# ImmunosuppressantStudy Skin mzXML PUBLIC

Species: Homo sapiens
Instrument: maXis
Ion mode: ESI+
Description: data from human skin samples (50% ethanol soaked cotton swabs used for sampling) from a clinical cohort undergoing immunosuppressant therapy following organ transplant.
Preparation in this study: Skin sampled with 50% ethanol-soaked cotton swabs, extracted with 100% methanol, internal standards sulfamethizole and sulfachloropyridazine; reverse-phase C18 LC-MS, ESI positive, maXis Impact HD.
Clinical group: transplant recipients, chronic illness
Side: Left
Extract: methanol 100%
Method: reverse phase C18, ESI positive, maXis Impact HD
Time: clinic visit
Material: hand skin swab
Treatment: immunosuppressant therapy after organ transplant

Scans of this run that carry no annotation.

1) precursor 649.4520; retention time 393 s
strong (>30%): 647.3398 649.4436
medium (5-30%): 89.0571 125.0192 133.0861 136.1262 147.0831 148.0835 165.0904 184.0715 209.1140 261.2228 305.2462 631.4415

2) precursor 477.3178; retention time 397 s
strong (>30%): 477.3177
medium (5-30%): 123.1204 160.9859 217.1706 289.1615 295.1180 297.0781 297.2429 409.2516 437.1649 448.9332 455.1832 474.3416 475.1579

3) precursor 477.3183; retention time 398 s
strong (>30%): 477.3180
medium (5-30%): 86.0992 161.1274 162.9984 214.9693 268.1360 284.3023 285.1559 309.7140 328.1738 332.2050 347.1954 409.1941 456.1859

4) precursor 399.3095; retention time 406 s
strong (>30%): 296.2970 399.3081
medium (5-30%): 85.0273 95.0882 111.0846 123.1185 149.1301 175.1491 175.1833 177.0916 211.1533 297.2965 310.2846 311.3060

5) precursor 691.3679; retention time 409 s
strong (>30%): 691.3668
medium (5-30%): 184.0734 227.1294 283.2642 571.4166
weak (<5%): 97.1014 109.1015 125.0954 205.1235 213.1101 391.2468 426.1951 688.4250 689.4335

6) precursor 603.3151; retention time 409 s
strong (>30%): 603.3134
medium (5-30%): 95.0868 125.1006 133.0844 139.1142 162.1404 227.1288 231.1437 265.1045 273.2278 337.2174 399.2423 483.3652 484.3642

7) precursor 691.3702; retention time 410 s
strong (>30%): 691.3699
medium (5-30%): 227.1282 423.1960 571.4174 591.4303
weak (<5%): 125.0953 135.1167 173.1128 189.1132 215.1189 221.1335 283.2680 590.4317 689.4590

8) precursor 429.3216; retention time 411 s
strong (>30%): 311.2944 324.3263
medium (5-30%): 312.2983 325.3297

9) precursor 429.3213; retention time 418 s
strong (>30%): 311.2947 324.3259
medium (5-30%): 312.2970 325.3288

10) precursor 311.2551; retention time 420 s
strong (>30%): 95.0985 120.0923 137.1296 140.1120 151.1186 153.0539 154.1250 169.0231 177.0490 185.1012 189.1739 210.0982 296.3275

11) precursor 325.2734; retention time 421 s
strong (>30%): 186.2215
medium (5-30%): 77.0395 109.0986 123.1205 126.0926 184.2055 187.2255 305.1366
weak (<5%): 185.2036

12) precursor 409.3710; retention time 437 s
strong (>30%): 89.0592 133.0858 195.1223
medium (5-30%): 99.1211 127.0784 151.0967 171.1186 185.1469 196.1313 203.1506 241.2024 311.2981 351.1830 391.3306

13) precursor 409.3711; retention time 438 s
strong (>30%): 89.0592 89.0811 123.0798 133.0840 135.1173 151.0935 177.1120 183.1337 195.0999 195.1240 311.2925 327.0777 352.3633 369.1257

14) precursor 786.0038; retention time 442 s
strong (>30%): 311.2952 312.2999
medium (5-30%): 109.1029 137.0621 137.1344 177.1108 184.0728 189.1160 217.1056 259.1318 283.2660 393.2060 437.2301 441.2604

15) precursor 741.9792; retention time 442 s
strong (>30%): 311.2932 312.2974
medium (5-30%): 87.0440 177.1121 207.0984 227.1303 261.1320 305.1504 349.2007 393.2059 427.2550 429.2557 437.2288 461.2511

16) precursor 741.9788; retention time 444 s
strong (>30%): 283.2633 311.2954
medium (5-30%): 133.0893 179.1041 227.1296 233.2315 251.1478 287.1514 312.3001 350.2971 403.2635 437.2330 483.3615 740.4758

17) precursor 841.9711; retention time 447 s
strong (>30%): 119.0521 133.0860 163.0785 207.1047 355.0713
medium (5-30%): 89.0582 115.0750 147.0473 159.0991 167.0549 177.1117 189.0929 221.1372 251.1299

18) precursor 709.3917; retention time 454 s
strong (>30%): 89.0586 119.0521 133.0854 145.0683 147.0473 163.0779 177.1119 207.1036 251.1313 355.0699 707.4734
medium (5-30%): 131.0680 167.0561 299.0626

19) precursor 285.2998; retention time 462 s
strong (>30%): 79.0575 88.0756 92.0547 102.0089 102.0863 108.0826 111.1159 122.1062 125.1040 140.1143 149.1342 228.2313 285.2984
medium (5-30%): 109.0765

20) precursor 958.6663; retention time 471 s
strong (>30%): 311.2950
medium (5-30%): 133.0872 312.2981 958.6669
weak (<5%): 155.0710 941.6337

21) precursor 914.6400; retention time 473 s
strong (>30%): 311.2945
medium (5-30%): 133.0859 177.1154 312.2983 912.6646 914.6532
weak (<5%): 89.0574 97.0999 155.0697 227.1242 355.3228 446.3712 911.3708

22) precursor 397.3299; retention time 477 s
strong (>30%): 397.3289
medium (5-30%): 95.0500 99.0441 117.1040 152.9308 155.0685 238.2493 247.1340 257.1546 280.2946 296.2973 310.0373 352.3559 395.2025

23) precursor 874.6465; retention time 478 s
strong (>30%): 133.0862 311.2943 312.2994
medium (5-30%): 89.0596 145.0674 159.1013 163.0790 177.1127 189.0974 207.1039 251.1329 313.3041 871.5468 874.6462

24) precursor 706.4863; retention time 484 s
strong (>30%): 133.0862 177.1119 283.1760
medium (5-30%): 89.0614 117.0897 178.1143 219.0708 221.1394 265.1655 289.1717 377.2184 441.3180 463.2510 703.4720

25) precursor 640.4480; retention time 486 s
strong (>30%): 89.0593 133.0860 177.1124 377.2141
medium (5-30%): 144.0768 221.1380 283.1754 333.1869 375.1963 378.2193 419.2259 421.2430 465.2660 613.3409

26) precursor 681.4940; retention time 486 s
strong (>30%): 133.0865 495.2661 496.2675 551.3309 607.3933 679.4415
medium (5-30%): 89.0614 177.1118 227.1272 309.1887 439.2040 505.3466 552.3321 608.3965

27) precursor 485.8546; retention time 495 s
strong (>30%): 89.0600 133.0853 177.1129 333.1870 481.2619
medium (5-30%): 102.0647 221.1393 233.1120 289.1631 375.2001 377.2131 419.2366 421.2419 482.2667

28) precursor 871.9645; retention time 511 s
strong (>30%): 89.0612 133.0854 147.0478 177.1120 207.1058
medium (5-30%): 115.0752 119.0520 163.0797 189.0945 221.1385 251.1315 283.1751 295.1563 299.0615

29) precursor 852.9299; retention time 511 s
strong (>30%): 89.0594 119.0525 133.0860 177.1126 207.1057
medium (5-30%): 145.0692 147.0473 159.1013 163.0785 167.0569 189.0948 251.1312 252.1357 299.0622

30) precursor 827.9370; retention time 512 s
strong (>30%): 89.0595 119.0522 133.0859 147.0473 163.0784 177.1123 207.1050 251.1296 299.0618
medium (5-30%): 115.0755 145.0676 167.0552 189.0951 221.1375

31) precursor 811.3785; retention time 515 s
strong (>30%): 811.3780
medium (5-30%): 87.0459 115.0757 117.0905 119.0518 125.0946 133.0864 163.0773 167.0575 175.1345 177.1107 207.1057 227.1278 441.2927

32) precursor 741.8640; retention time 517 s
strong (>30%): 89.0597 119.0517 133.0873 147.0478 163.0787 177.1130 207.1060 239.0982 251.1310 299.0624
medium (5-30%): 115.0755 145.0704 149.0446 167.0548

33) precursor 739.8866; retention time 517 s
strong (>30%): 89.0601 119.0523 133.0861 147.0470 163.0786 167.0570 177.1121 189.0957 207.1058 251.1327 299.0635
medium (5-30%): 115.0753 165.0592 239.0949

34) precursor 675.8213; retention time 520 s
strong (>30%): 89.0582 119.0524 133.0861 147.0465 163.0767 167.0550 207.1059 299.0629 355.0680 673.4680
medium (5-30%): 177.1131 225.0435 239.0936 505.3116

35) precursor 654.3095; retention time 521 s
strong (>30%): 89.0610 119.0524 120.0542 133.0850 147.0478 163.0785 167.0560 177.1138 207.1052 239.0935 401.2247
medium (5-30%): 99.0458 115.0750 651.4799

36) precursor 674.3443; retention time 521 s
strong (>30%): 89.0620 119.0507 133.0847 163.0804 167.0544 207.1056 317.1711 347.2173 355.0738 361.2308 393.2580 415.2171 417.2223 419.2422

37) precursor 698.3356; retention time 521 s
strong (>30%): 262.2534
medium (5-30%): 105.0685 147.0480 221.1525 227.1271 250.2517 263.2551 267.1176 280.2696 281.2629 345.2013 417.2240 427.2365 518.4922

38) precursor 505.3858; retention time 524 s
strong (>30%): 505.3854
medium (5-30%): 255.2286
weak (<5%): 109.1013 200.1614 209.1520 227.1996 238.1717 270.2401 275.0871 307.2027 311.1736 342.2504 359.2185 503.2847

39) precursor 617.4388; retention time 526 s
strong (>30%): 617.4393
medium (5-30%): 159.1154 263.1619 331.1514 332.1584 333.1695 335.1787 361.1995 363.2187 615.4257
weak (<5%): 181.0809 227.1255 283.2468 283.2797

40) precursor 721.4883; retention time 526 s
strong (>30%): 721.4856
medium (5-30%): 228.1353 239.1273 240.1296 465.2467 505.3490 533.3754 663.4562 718.4940 719.5019
weak (<5%): 97.1003 133.0875 177.1274 233.1754

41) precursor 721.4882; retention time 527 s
strong (>30%): 239.1262 719.5037 721.4858
medium (5-30%): 109.0682 273.1850 283.2664 331.2190 363.2162 465.2462 505.3454 533.3796 677.4667 678.4626 718.4972

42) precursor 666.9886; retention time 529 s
strong (>30%): 109.0669 117.0928 173.1535 175.1456 233.1728 267.1156 377.2306 663.4833 664.4805 665.4885
medium (5-30%): 283.2685 371.2369 411.3619 429.2786

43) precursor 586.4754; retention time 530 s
strong (>30%): 317.1734 586.4745
medium (5-30%): 157.0836 301.1427 301.1721 305.1726 314.2753 319.1391 333.1983 347.2181 411.3577 467.8206 583.3942 584.4493

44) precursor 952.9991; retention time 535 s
strong (>30%): 89.0590 119.0528 133.0857 147.0463 177.1127 207.1048
medium (5-30%): 145.0685 159.1018 163.0780 189.0942 221.1396 233.1214 239.0947 251.1303

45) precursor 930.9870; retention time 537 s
strong (>30%): 89.0594 119.0522 133.0858 147.0462 163.0792 177.1128 207.1061 251.1292
medium (5-30%): 145.0661 191.0755 233.1231 252.1337 299.0640 355.0711

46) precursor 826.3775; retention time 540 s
strong (>30%): 826.3749
medium (5-30%): 89.0593 119.0521 133.0861 147.0464 163.0783 167.0566 177.1119 207.1039 208.1052 221.1381 239.0946 251.1316 299.0595

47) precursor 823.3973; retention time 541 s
strong (>30%): 89.0590 119.0521 133.0861 147.0465 163.0781 167.0552 177.1110 189.0948 207.1050 225.0432 239.0962 251.1309
medium (5-30%): 159.1013 299.0631

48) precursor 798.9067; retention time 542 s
strong (>30%): 89.0593 119.0519 133.0857 147.0470 163.0783 167.0551 177.1132 189.0927 207.1043 251.1305
medium (5-30%): 115.0756 239.0958 299.0626 355.0685

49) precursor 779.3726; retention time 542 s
strong (>30%): 89.0597 119.0522 133.0858 147.0475 163.0792 207.1052
medium (5-30%): 115.0750 145.0685 167.0555 177.1123 189.0946 239.0948 251.1308 299.0602

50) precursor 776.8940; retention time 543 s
strong (>30%): 89.0592 119.0524 133.0861 147.0473 163.0797 167.0561 177.1127 189.0939 207.1047 239.0934 251.1314 355.0694
medium (5-30%): 149.0457 221.1383

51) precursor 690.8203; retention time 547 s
strong (>30%): 119.0527 133.0873 147.0481 163.0781 167.0539 189.0933 207.1059 233.1183 239.0964 317.1715 347.2200 377.2289 403.2424 688.5071

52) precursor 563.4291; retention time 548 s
strong (>30%): 563.4283
medium (5-30%): 561.3276 561.4097
weak (<5%): 119.0535 120.0922 133.1041 139.0766 147.1183 155.1104 170.0238 222.0817 249.1185 273.1817 282.2779

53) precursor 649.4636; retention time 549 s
strong (>30%): 363.2152 646.4700 647.4799 649.4644
medium (5-30%): 211.0923 333.1688 335.1790 347.2130 348.2226 364.2188 371.2385 393.2244 537.3431 645.4694

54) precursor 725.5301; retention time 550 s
strong (>30%): 115.1108 151.1104 159.1317 167.1055 173.1326 173.1542 174.1610 387.2148 417.2274 443.2495 469.2931 470.2945 722.5408 723.5192

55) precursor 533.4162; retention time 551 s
strong (>30%): 533.4145
medium (5-30%): 95.0459 119.0838 127.0716 201.0951 205.1309 264.1756 279.2047 349.1744 463.2394 473.2193 531.3546 531.3927 531.4853

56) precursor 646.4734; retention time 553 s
strong (>30%): 333.1678 363.2136 646.4704
medium (5-30%): 95.0840 117.0898 211.0947 233.0766 283.2634 334.1739 347.2202 361.1961 471.3682 643.4918 644.4547

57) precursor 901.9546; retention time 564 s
strong (>30%): 89.0593 119.0518 133.0856 147.0470 163.0787 177.1117 207.1045 251.1311
medium (5-30%): 115.0748 145.0676 159.1018 233.1196 239.0943 355.0687

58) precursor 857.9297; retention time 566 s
strong (>30%): 89.0594 119.0524 133.0861 147.0472 163.0781 167.0553 177.1125 207.1056 251.1312
medium (5-30%): 145.0678 159.1018 189.0939 225.0440 239.0958

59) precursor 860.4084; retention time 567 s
strong (>30%): 89.0615 119.0517 133.0854 147.0465 163.0774 177.1140 189.0952 207.1055 251.1303 857.6119
medium (5-30%): 87.0435 159.1014 167.0573 239.0973

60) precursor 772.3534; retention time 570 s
strong (>30%): 89.0589 119.0524 133.0861 147.0468 163.0787 167.0552 207.1050 225.0418 251.1321 299.0584
medium (5-30%): 149.0445 177.1139 189.0938 239.0963

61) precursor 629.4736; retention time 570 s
strong (>30%): 317.1716 629.4716
medium (5-30%): 318.1767 347.2191 348.2240
weak (<5%): 283.2590 319.1829 331.2229 375.2492

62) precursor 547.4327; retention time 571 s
strong (>30%): 263.1615
medium (5-30%): 264.1649 547.4316

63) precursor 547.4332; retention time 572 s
strong (>30%): 263.1622
medium (5-30%): 264.1653 547.4317

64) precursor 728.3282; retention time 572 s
strong (>30%): 89.0596 119.0510 133.0861 147.0468 163.0771 167.0554 207.1061 208.1082 283.2607 299.0645 417.2268 445.2579 725.5878 726.5400

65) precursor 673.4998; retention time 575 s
strong (>30%): 673.5042
medium (5-30%): 227.2001 283.2645 333.1675 334.1756 345.2431 347.2200 361.2351 363.2098 385.2422 386.2372 389.2297 390.2349 671.4965

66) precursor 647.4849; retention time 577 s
strong (>30%): 647.4877
medium (5-30%): 211.0930 249.1112 281.2473 306.1702 317.1707 318.1779 333.2046 334.2091 347.2206 348.2280 363.2129 644.4992 645.5032

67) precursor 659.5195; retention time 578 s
strong (>30%): 347.2196 659.5120
medium (5-30%): 309.2800 317.1727 318.1734 319.1883 345.1960 348.2246 349.2362 361.1937 361.2354 373.2336 374.2418 657.4992

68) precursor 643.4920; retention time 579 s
strong (>30%): 317.1724 318.1742
medium (5-30%): 181.1221 249.1102 279.1519 315.1546 333.2027 347.2194 359.2191 361.1948 361.2368 363.2108 641.4865 643.4950

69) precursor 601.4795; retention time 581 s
strong (>30%): 261.1446 263.1623
medium (5-30%): 262.1483 275.1592 287.1618 289.1777 290.1796 309.2732 344.2210 345.2042 347.2211 581.3390 599.4636 601.4751

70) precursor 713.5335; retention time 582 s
strong (>30%): 401.2290 403.2446 431.2747 433.2901 713.5347
medium (5-30%): 93.0725 207.1400 261.1464 345.1969 402.2372 429.2693 432.2854 710.6088 711.5331

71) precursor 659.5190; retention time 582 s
strong (>30%): 347.2182 348.2221 659.5193
medium (5-30%): 111.0844 249.1099 259.1676 317.1725 345.2032 346.2254 361.2351 362.2377 373.2327 656.9496 657.5044

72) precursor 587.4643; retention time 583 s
strong (>30%): 331.2241 332.2290 587.4661
medium (5-30%): 107.0869 113.0590 193.1254 233.1136 261.1475 263.1616 277.1821 283.2618 285.1837 291.1949 585.4721

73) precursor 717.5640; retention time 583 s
strong (>30%): 431.2750 433.2897 714.5354 715.5412 717.5610
medium (5-30%): 269.2505 283.2645 377.2264 387.2503 401.2327 402.2331 403.2382 432.2826 434.2888

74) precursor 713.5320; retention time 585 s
strong (>30%): 401.2292 713.5325
medium (5-30%): 219.1078 375.1753 402.2345 403.2401 431.2769 711.3511 711.5160
weak (<5%): 377.2256 399.2135 409.2115 429.2617 709.9718

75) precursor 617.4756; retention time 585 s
strong (>30%): 347.2198 617.4757
medium (5-30%): 123.0822 209.0802 261.1442 277.1403 279.1565 305.1715 309.2802 331.2243 332.2168 333.2050 615.4562 615.5021

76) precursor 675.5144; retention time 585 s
strong (>30%): 347.2154 363.2160 673.5032 675.5096
medium (5-30%): 177.0912 227.1956 255.2335 261.1517 283.2674 311.2915 389.2297 390.2314 417.2640 447.3125

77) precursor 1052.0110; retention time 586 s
strong (>30%): 89.0587 119.0518 133.0857 147.0470 159.1008 163.0778 177.1124 207.1048 251.1319
medium (5-30%): 115.0759 145.0677 189.0942 299.0596 1052.0112

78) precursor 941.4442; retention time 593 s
strong (>30%): 89.0593 115.0754 119.0520 133.0854 147.0466 159.1010 163.0778 167.0536 177.1116 189.0948 207.1045 251.1284
medium (5-30%): 225.0433 311.2929

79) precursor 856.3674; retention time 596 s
strong (>30%): 856.3689
medium (5-30%): 115.0752 119.0518 133.0852 147.0464 163.0789 167.0557 177.1113 207.1049 225.0467 239.0932 853.6627
weak (<5%): 189.0930 299.0590

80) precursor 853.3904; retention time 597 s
strong (>30%): 89.0607 119.0510 133.0842 147.0441 163.0750 164.0807 167.0540 168.0595 207.1059 226.9529 239.0968 243.9392 251.1282 311.9353
